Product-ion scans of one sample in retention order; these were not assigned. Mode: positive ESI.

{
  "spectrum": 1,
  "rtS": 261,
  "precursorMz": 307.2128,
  "peaks": [[105.9821, 56], [118.9986, 110], [121.0139, 999], [122.0155, 121], [122.9949, 59], [137.0085, 477], [153.0032, 176], [155.0189, 70], [171.0132, 101], [205.1075, 190]]
}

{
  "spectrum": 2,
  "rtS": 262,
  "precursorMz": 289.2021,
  "peaks": [[118.9986, 203], [121.0137, 999], [122.0138, 97], [123.0123, 94], [137.0083, 457], [138.0076, 56], [139.0098, 55], [153.0034, 171], [155.0196, 82], [171.0110, 64]]
}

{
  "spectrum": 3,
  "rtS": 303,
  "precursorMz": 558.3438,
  "peaks": [[145.1027, 111], [159.1190, 102], [241.1963, 111], [250.1095, 120], [253.1977, 108], [379.2978, 314], [380.3060, 127], [504.3155, 999], [505.3200, 416], [506.3197, 117]]
}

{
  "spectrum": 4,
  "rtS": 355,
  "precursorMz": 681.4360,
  "peaks": [[293.2206, 394], [294.2238, 30], [357.2800, 16], [413.2694, 16], [415.2823, 999], [416.2857, 276], [417.2901, 40], [433.2928, 42]]
}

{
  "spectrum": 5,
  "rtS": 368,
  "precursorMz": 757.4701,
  "peaks": [[701.3737, 6], [757.4712, 999]]
}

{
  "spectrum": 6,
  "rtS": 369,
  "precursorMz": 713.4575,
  "peaks": [[713.4574, 999]]
}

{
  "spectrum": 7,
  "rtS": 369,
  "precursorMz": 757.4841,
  "peaks": [[757.4842, 999]]
}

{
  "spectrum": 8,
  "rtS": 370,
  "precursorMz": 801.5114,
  "peaks": [[133.0893, 9], [801.5112, 999]]
}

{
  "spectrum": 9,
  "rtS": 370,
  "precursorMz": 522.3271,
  "peaks": [[89.0628, 45], [133.0902, 68], [177.1183, 25], [349.1948, 23], [393.2226, 19], [437.2486, 26], [481.2766, 32], [519.3184, 23], [519.8176, 24], [522.3252, 999]]
}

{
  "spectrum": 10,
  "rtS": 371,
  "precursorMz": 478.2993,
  "peaks": [[89.0626, 62], [133.0895, 81], [147.0858, 53], [337.2842, 44], [393.2225, 33], [437.2512, 56], [451.2468, 32], [475.2888, 49], [475.7888, 28], [478.2976, 999]]
}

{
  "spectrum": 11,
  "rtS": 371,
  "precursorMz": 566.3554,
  "peaks": [[89.0629, 38], [133.0908, 56], [144.0812, 20], [177.1181, 23], [437.2500, 17], [481.2768, 20], [525.3043, 30], [563.3442, 23], [563.8454, 17], [566.3528, 999]]
}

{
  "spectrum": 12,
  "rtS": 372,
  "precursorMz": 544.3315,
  "peaks": [[89.0611, 51], [133.0878, 57], [144.0793, 23], [177.1144, 24], [393.2154, 19], [437.2406, 16], [481.2738, 21], [525.2958, 27], [541.3165, 19], [544.3294, 999]]
}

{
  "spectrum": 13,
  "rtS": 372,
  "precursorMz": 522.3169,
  "peaks": [[89.0605, 45], [133.0874, 63], [147.0826, 27], [184.0761, 362], [349.1857, 21], [437.2413, 23], [481.2677, 34], [519.3057, 32], [519.8091, 23], [522.3162, 999]]
}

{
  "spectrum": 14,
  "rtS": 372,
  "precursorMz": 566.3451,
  "peaks": [[89.0612, 35], [133.0876, 61], [144.0779, 21], [177.1148, 24], [294.2065, 22], [437.2440, 15], [481.2706, 22], [525.2931, 34], [563.3318, 25], [566.3426, 999]]
}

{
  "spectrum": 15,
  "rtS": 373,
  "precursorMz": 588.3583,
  "peaks": [[89.0611, 36], [133.0878, 56], [144.0785, 36], [147.0846, 18], [177.1144, 24], [221.1403, 16], [316.1891, 123], [525.2957, 33], [569.3271, 17], [588.3558, 999]]
}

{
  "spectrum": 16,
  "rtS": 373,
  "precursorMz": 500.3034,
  "peaks": [[133.0895, 52], [147.0814, 48], [177.1167, 29], [313.2773, 35], [393.2133, 34], [437.2436, 32], [465.2555, 26], [497.2939, 39], [497.7959, 39], [500.3021, 999]]
}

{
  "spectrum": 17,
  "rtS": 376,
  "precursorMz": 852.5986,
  "peaks": [[310.1700, 226], [311.1733, 37], [316.1865, 573], [328.1804, 185], [399.2175, 109], [493.4062, 44], [537.3942, 74], [581.3839, 999], [582.3872, 355], [583.3901, 69]]
}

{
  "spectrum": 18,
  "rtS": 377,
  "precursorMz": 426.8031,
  "peaks": [[90.0554, 431], [223.1378, 214], [266.1794, 948], [267.1820, 164], [284.1906, 803], [285.1940, 146], [302.1993, 257], [310.1689, 999], [311.1718, 208], [328.1807, 590]]
}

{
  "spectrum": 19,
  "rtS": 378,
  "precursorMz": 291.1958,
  "peaks": [[112.0362, 131], [128.0013, 163], [223.1368, 392], [225.1536, 130], [241.1487, 179], [243.1633, 135], [264.1644, 114], [266.1792, 999], [267.1828, 144], [284.1889, 651]]
}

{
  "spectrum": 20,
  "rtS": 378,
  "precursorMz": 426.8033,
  "peaks": [[90.0547, 533], [223.1374, 207], [241.1476, 154], [266.1795, 987], [267.1818, 207], [284.1907, 722], [302.2017, 281], [310.1691, 999], [311.1730, 151], [328.1804, 701]]
}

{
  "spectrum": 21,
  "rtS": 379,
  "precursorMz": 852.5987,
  "peaks": [[310.1696, 189], [316.1867, 999], [328.1804, 136], [399.2179, 81], [537.3936, 61], [581.3838, 952], [582.3870, 303], [583.3879, 57], [757.4698, 94], [758.4743, 41]]
}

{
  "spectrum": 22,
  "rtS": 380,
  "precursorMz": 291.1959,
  "peaks": [[81.9965, 105], [112.0367, 126], [128.0026, 222], [146.0099, 115], [223.1367, 342], [225.1503, 102], [241.1478, 286], [266.1796, 999], [267.1838, 123], [284.1892, 644]]
}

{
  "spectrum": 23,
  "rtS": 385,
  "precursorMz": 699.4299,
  "peaks": [[80.9492, 17], [699.4280, 999]]
}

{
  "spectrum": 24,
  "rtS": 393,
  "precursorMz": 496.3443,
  "peaks": [[86.0973, 53], [104.1079, 283], [125.0006, 58], [184.0750, 999], [185.0775, 57], [313.2772, 34], [478.3336, 42], [493.3179, 156], [494.3217, 70], [496.3438, 114]]
}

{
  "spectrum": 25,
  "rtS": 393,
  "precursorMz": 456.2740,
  "peaks": [[89.0610, 33], [121.0659, 94], [133.0870, 32], [165.0920, 26], [233.1933, 46], [407.2094, 29], [451.2334, 30], [453.2647, 98], [453.7657, 78], [456.2723, 999]]
}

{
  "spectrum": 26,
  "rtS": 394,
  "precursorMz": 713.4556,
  "peaks": [[713.4561, 999]]
}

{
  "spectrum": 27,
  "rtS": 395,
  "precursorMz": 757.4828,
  "peaks": [[757.4832, 999], [757.8502, 7]]
}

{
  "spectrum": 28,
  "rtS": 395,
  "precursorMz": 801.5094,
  "peaks": [[801.5099, 999]]
}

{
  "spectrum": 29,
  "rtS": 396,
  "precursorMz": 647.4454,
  "peaks": [[89.0611, 496], [121.0664, 344], [133.0878, 794], [147.0826, 279], [165.0935, 327], [177.1150, 279], [233.1935, 999], [234.1969, 185], [277.2202, 998], [278.2238, 202]]
}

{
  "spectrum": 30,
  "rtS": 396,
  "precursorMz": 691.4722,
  "peaks": [[89.0611, 453], [121.0665, 263], [133.0879, 824], [147.0826, 232], [165.0933, 288], [177.1149, 337], [233.1934, 897], [234.1971, 162], [277.2204, 999], [278.2239, 206]]
}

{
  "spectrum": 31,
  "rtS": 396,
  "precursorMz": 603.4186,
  "peaks": [[89.0612, 441], [121.0665, 376], [133.0878, 689], [147.0826, 273], [165.0934, 350], [177.1152, 230], [233.1935, 999], [234.1969, 185], [277.2202, 897], [278.2238, 188]]
}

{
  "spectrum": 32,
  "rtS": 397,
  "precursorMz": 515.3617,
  "peaks": [[89.0605, 431], [121.0658, 662], [133.0869, 455], [147.0816, 305], [165.0923, 425], [177.1152, 130], [233.1921, 999], [234.1953, 195], [277.2185, 628], [278.2220, 129]]
}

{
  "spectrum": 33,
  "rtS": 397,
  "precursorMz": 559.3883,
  "peaks": [[89.0606, 427], [121.0658, 471], [133.0870, 577], [147.0817, 262], [165.0922, 383], [177.1145, 173], [233.1920, 999], [234.1957, 175], [277.2184, 745], [278.2219, 158]]
}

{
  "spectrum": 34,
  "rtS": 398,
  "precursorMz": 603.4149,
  "peaks": [[89.0605, 464], [121.0657, 394], [133.0870, 687], [147.0816, 275], [165.0924, 359], [177.1141, 240], [233.1919, 999], [234.1952, 190], [277.2186, 882], [278.2221, 183]]
}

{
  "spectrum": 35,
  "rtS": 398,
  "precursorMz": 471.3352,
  "peaks": [[89.0607, 451], [121.0656, 986], [133.0870, 407], [147.0814, 357], [165.0923, 508], [209.1196, 110], [233.1920, 999], [234.1958, 189], [277.2180, 496], [278.2214, 117]]
}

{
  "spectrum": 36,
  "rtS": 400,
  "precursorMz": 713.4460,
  "peaks": [[713.4459, 999]]
}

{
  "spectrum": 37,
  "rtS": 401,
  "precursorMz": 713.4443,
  "peaks": [[713.4440, 999]]
}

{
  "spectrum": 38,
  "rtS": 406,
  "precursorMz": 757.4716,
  "peaks": [[755.4412, 28], [757.4707, 999]]
}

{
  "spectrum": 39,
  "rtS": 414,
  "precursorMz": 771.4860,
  "peaks": [[399.2874, 19], [771.4865, 999]]
}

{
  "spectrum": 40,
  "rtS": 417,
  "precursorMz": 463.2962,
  "peaks": [[165.0904, 20], [337.1626, 15], [419.2449, 19], [433.2514, 19], [460.2711, 20], [463.3031, 999]]
}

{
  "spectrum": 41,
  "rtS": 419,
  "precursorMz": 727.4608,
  "peaks": [[727.4608, 999]]
}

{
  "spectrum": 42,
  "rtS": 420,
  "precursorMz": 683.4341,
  "peaks": [[683.3223, 11], [683.4347, 999]]
}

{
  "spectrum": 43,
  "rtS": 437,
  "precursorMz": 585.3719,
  "peaks": [[80.9486, 30], [133.0867, 61], [543.3405, 90], [544.3403, 38], [558.0157, 114], [561.3469, 254], [562.3582, 78], [580.3591, 32], [582.3713, 56], [585.3733, 999]]
}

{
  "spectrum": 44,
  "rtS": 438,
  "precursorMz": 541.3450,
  "peaks": [[89.0601, 41], [144.0777, 42], [481.3685, 31], [538.3395, 27], [541.3452, 999]]
}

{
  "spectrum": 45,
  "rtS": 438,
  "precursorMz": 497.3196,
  "peaks": [[133.0870, 41], [144.0776, 51], [177.1108, 75], [494.3150, 99], [497.3179, 999]]
}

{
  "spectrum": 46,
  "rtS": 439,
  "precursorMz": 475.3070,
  "peaks": [[89.0540, 61], [133.0876, 95], [177.1127, 134], [473.3009, 53], [473.3557, 60], [475.3055, 999]]
}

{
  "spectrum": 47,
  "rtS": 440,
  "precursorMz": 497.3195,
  "peaks": [[89.0609, 53], [144.0762, 55], [494.3103, 77], [497.3187, 999]]
}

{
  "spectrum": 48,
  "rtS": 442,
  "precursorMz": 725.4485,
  "peaks": [[471.3442, 20], [725.4420, 999]]
}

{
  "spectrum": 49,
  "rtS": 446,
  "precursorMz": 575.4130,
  "peaks": [[535.2729, 194], [536.2722, 56], [575.4132, 999]]
}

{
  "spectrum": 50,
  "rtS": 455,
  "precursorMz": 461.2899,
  "peaks": [[207.0332, 213], [223.0642, 250], [225.0434, 210], [267.0017, 120], [281.0499, 435], [282.0525, 90], [285.0091, 71], [299.0633, 175], [355.0742, 92], [461.2896, 999]]
}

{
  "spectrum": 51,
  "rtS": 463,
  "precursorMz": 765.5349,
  "peaks": [[128.9526, 34], [765.5316, 999]]
}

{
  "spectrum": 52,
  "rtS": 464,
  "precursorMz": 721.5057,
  "peaks": [[721.5095, 999]]
}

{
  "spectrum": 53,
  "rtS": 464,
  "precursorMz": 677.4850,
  "peaks": [[677.4821, 999]]
}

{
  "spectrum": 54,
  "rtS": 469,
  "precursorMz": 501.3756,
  "peaks": [[95.0866, 55], [501.3771, 999]]
}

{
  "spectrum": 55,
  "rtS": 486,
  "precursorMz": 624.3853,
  "peaks": [[393.9715, 25], [413.9774, 17], [415.9744, 18], [455.9889, 26], [475.9949, 28], [477.9905, 48], [540.0063, 127], [541.0099, 17], [558.0185, 40], [622.0289, 999]]
}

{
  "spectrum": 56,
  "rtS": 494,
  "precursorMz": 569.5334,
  "peaks": [[99.0630, 62], [113.0789, 48], [117.0376, 43], [295.2801, 76], [317.2505, 67], [318.2582, 63], [551.5245, 380], [552.5239, 249], [553.5204, 58], [569.5331, 999]]
}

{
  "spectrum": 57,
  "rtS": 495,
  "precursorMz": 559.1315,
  "peaks": [[223.0634, 36], [225.0605, 47], [266.9979, 25], [268.9953, 28], [282.0490, 27], [283.0488, 35], [301.0588, 24], [356.0679, 30], [357.0658, 74], [559.1313, 999]]
}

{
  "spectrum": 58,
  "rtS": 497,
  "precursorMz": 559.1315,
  "peaks": [[207.0344, 48], [223.0639, 46], [227.0426, 36], [281.0526, 37], [283.0491, 36], [301.0624, 33], [357.0677, 77], [358.0705, 56], [557.3434, 38], [559.1310, 999]]
}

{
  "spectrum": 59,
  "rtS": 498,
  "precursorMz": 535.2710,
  "peaks": [[355.0694, 26], [434.2448, 24], [435.2557, 59], [447.2171, 71], [448.2237, 15], [461.2343, 15], [506.2348, 34], [507.2785, 118], [508.2813, 40], [535.2704, 999]]
}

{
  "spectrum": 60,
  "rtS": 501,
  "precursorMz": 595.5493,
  "peaks": [[80.9487, 88], [95.0862, 84], [295.2824, 81], [313.2968, 71], [533.2568, 91], [577.5362, 550], [578.5433, 345], [579.5375, 103], [593.2780, 134], [595.5480, 999]]
}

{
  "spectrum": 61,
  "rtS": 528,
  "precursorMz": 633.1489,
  "peaks": [[207.0327, 21], [223.0632, 34], [225.0594, 27], [268.9978, 34], [343.0154, 21], [355.0703, 40], [356.0709, 41], [357.0689, 102], [372.1033, 26], [633.1497, 999]]
}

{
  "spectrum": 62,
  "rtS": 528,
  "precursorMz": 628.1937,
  "peaks": [[223.0636, 510], [266.9993, 248], [281.0517, 273], [285.0115, 155], [299.0620, 175], [355.0703, 999], [356.0705, 358], [357.0680, 237], [359.0274, 126], [371.0994, 190]]
}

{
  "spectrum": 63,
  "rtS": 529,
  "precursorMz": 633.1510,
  "peaks": [[223.0636, 41], [224.0656, 21], [225.0613, 26], [266.9990, 24], [281.0510, 24], [355.0716, 41], [356.0711, 39], [357.0683, 87], [358.0705, 30], [633.1501, 999]]
}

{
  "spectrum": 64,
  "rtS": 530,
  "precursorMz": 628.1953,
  "peaks": [[223.0637, 398], [267.0002, 219], [281.0517, 306], [285.0102, 208], [299.0634, 217], [341.0196, 191], [355.0701, 999], [356.0712, 323], [357.0692, 221], [371.1010, 163]]
}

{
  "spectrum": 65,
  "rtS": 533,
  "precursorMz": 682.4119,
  "peaks": [[128.9540, 56], [353.2872, 342], [354.2888, 60], [679.4434, 91], [680.4437, 75], [682.4078, 999]]
}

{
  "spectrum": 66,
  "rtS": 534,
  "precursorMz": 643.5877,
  "peaks": [[121.0136, 999], [122.0156, 162], [123.0109, 163], [137.0088, 361], [171.0151, 246], [373.2947, 353], [391.3051, 451], [392.3111, 148], [625.5709, 153], [643.5855, 258]]
}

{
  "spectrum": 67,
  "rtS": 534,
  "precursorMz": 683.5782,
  "peaks": [[153.0020, 26], [350.2768, 24], [353.2847, 999], [354.2875, 312], [355.2852, 80], [359.2825, 17]]
}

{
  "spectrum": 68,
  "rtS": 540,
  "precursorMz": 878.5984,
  "peaks": [[108.0867, 36], [255.2167, 30], [878.5981, 999]]
}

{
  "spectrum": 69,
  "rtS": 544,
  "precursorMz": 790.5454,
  "peaks": [[117.0905, 20], [790.5439, 999]]
}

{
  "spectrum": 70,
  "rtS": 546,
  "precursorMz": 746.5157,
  "peaks": [[80.9461, 15], [746.5169, 999]]
}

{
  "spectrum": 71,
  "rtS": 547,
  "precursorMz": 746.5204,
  "peaks": [[117.0918, 24], [746.5182, 999]]
}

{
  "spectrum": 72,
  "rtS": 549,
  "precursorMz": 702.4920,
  "peaks": [[184.8895, 18], [306.2738, 22], [355.0668, 23], [698.9506, 14], [699.4750, 19], [702.4915, 999]]
}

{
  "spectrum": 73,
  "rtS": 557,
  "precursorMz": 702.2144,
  "peaks": [[223.0650, 396], [266.9993, 197], [281.0516, 307], [299.0602, 238], [341.0186, 250], [355.0710, 999], [356.0690, 318], [359.0310, 224], [371.1012, 268], [429.0868, 246]]
}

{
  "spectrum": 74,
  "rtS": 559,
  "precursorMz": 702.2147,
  "peaks": [[223.0628, 346], [267.0007, 255], [281.0533, 288], [299.0635, 208], [341.0205, 227], [355.0699, 999], [356.0712, 270], [357.0717, 255], [371.1007, 291], [429.0871, 232]]
}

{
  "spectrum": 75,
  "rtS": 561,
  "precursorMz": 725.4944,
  "peaks": [[184.8920, 55], [209.1166, 41], [685.4291, 63], [725.4951, 999]]
}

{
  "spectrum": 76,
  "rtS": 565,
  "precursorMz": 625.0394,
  "peaks": [[393.9711, 26], [415.9744, 18], [455.9870, 20], [475.9939, 27], [477.9904, 48], [540.0065, 117], [541.0085, 17], [558.0166, 38], [622.0293, 999], [623.0320, 208]]
}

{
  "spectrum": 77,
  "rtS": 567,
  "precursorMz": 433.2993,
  "peaks": [[164.9857, 659], [165.9848, 151], [179.0011, 999], [180.0022, 160], [180.9805, 404], [184.8885, 105], [194.9962, 609], [197.0111, 250], [213.0049, 191], [249.0789, 224]]
}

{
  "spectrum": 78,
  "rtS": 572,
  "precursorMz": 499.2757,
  "peaks": [[90.9778, 43], [121.0131, 93], [137.0081, 38], [184.8869, 41], [497.2778, 55], [499.2753, 999]]
}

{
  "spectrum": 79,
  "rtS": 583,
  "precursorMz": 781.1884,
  "peaks": [[223.0633, 30], [281.0515, 35], [299.0612, 27], [341.0205, 25], [355.0692, 60], [356.0718, 61], [357.0688, 81], [371.0997, 27], [373.0995, 28], [781.1877, 999]]
}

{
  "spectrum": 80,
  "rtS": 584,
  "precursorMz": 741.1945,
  "peaks": [[147.0660, 353], [149.0436, 357], [207.0344, 247], [221.0818, 318], [281.0506, 999], [282.0525, 417], [299.0616, 718], [341.0183, 536], [359.0258, 259], [415.0341, 342]]
}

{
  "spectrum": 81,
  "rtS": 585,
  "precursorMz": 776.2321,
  "peaks": [[223.0652, 252], [281.0514, 342], [299.0641, 271], [341.0184, 211], [355.0681, 999], [356.0714, 293], [357.0682, 219], [359.0280, 270], [371.1016, 256], [429.0912, 212]]
}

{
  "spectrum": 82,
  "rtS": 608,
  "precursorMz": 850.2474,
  "peaks": [[223.0643, 288], [281.0509, 295], [299.0615, 216], [341.0174, 197], [355.0704, 999], [356.0723, 414], [357.0670, 229], [359.0301, 241], [371.1017, 506], [429.0887, 304]]
}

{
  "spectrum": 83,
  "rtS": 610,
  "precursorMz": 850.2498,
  "peaks": [[223.0640, 196], [281.0527, 248], [341.0177, 256], [355.0706, 999], [356.0700, 361], [357.0680, 242], [359.0284, 192], [371.1008, 398], [372.1032, 155], [429.0887, 246]]
}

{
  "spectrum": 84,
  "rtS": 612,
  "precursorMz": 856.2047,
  "peaks": [[223.0639, 58], [226.9523, 49], [281.0539, 57], [299.0590, 61], [343.0187, 56], [355.0720, 120], [356.0714, 156], [357.0661, 112], [373.1032, 90], [856.2070, 999]]
}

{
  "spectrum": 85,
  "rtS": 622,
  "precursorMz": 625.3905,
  "peaks": [[393.9705, 30], [455.9875, 21], [475.9951, 28], [477.9899, 50], [540.0061, 106], [541.0100, 23], [558.0172, 37], [622.0287, 999], [623.0314, 224], [625.3904, 21]]
}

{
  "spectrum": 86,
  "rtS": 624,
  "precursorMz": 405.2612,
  "peaks": [[90.9745, 54], [184.8917, 47], [405.2605, 999]]
}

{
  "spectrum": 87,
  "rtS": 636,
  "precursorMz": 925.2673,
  "peaks": [[223.0664, 316], [281.0528, 277], [299.0635, 198], [341.0188, 322], [355.0715, 999], [356.0715, 399], [357.0687, 332], [371.1027, 604], [429.0863, 335], [922.0134, 367]]
}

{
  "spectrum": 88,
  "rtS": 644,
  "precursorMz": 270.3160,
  "peaks": [[100.0769, 59], [186.2228, 430], [254.2475, 87], [256.2666, 54], [270.3174, 999]]
}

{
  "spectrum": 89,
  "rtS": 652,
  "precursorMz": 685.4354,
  "peaks": [[685.4355, 999]]
}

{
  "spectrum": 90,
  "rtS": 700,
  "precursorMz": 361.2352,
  "peaks": [[90.9756, 119], [158.9645, 114], [226.9462, 46], [359.3692, 51], [361.2351, 999]]
}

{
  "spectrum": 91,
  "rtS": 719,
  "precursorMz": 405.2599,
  "peaks": [[293.1355, 64], [405.2600, 999]]
}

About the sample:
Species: Homo sapiens
MS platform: maXis
Study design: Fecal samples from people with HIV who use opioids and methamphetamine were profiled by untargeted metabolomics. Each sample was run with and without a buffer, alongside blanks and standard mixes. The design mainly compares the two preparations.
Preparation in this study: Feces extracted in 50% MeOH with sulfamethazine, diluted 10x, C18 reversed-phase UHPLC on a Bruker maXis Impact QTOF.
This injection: method: C18 RP-UHPLC, Bruker maXis Impact; clinical group: HIV infection with opioid and methamphetamine addiction; material: feces; extract: 50% methanol; treatment: with buffer
Project: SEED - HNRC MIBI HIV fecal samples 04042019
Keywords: CMI, SEED, HIV, fecal, Human
